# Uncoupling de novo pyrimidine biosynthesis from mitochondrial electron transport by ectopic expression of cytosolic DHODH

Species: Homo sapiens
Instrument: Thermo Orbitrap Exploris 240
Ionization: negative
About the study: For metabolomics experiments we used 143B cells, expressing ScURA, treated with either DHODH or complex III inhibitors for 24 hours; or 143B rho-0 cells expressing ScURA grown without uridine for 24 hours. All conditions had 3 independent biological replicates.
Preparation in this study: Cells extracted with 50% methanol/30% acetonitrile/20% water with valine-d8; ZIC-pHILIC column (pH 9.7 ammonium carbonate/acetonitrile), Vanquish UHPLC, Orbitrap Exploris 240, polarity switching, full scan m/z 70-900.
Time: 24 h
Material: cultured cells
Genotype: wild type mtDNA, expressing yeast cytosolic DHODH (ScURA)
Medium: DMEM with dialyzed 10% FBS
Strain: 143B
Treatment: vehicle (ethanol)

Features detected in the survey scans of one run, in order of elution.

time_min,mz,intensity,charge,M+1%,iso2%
0.37,400.867,2.3e5,-,-,-
0.38,162.960,4.1e5,-,-,-
0.38,310.878,2.3e5,-,-,-
0.38,80.012,2.2e5,-,-,-
0.38,377.982,1.5e5,-,-,-
0.38,224.916,1.0e5,-,-,-
0.41,75.009,3.5e5,-,-,-
0.41,350.869,1.5e5,-,-,-
0.41,197.097,1.2e5,-,-,-
0.45,334.896,3.1e5,-,-,-
0.46,84.009,2.4e5,-,-,-
0.48,312.011,3.3e5,-,-,-
0.48,167.058,1.8e5,-,-,-
0.49,85.030,3.3e5,-,-,-
0.49,87.009,1.2e5,-,-,-
0.51,244.906,1.8e5,-,-,-
0.52,257.240,1.9e5,-,-,-
0.54,293.176,2.9e5,-,-,-
0.54,128.997,1.8e5,-,-,-
0.56,102.064,1.5e5,-,-,-
0.57,89.043,1.9e5,-,-,-
0.57,297.244,1.3e5,-,-,-
0.59,101.024,2.9e5,-,-,-
0.60,116.929,1.8e5,-,-,-
0.62,140.978,2.0e5,-,-,-
0.63,281.249,2.7e5,-,-,-
0.63,237.135,1.1e5,-,-,-
0.65,224.166,1.8e5,-,-,-
0.65,143.108,1.5e5,-,-,-
0.67,71.014,1.6e5,-,-,-
0.68,238.128,2.7e5,-,-,-
0.68,60.982,2.4e5,-,-,-
0.68,290.029,2.3e5,-,-,-
0.70,165.041,1.4e5,-,-,-
0.71,61.000,6.8e5,-,-,-
0.73,96.009,1.3e5,-,-,-
0.75,334.896,2.0e5,-,-,-
0.75,87.009,1.7e5,-,-,-
0.76,206.047,4.4e5,-,-,-
0.78,60.986,6.3e5,-,-,-
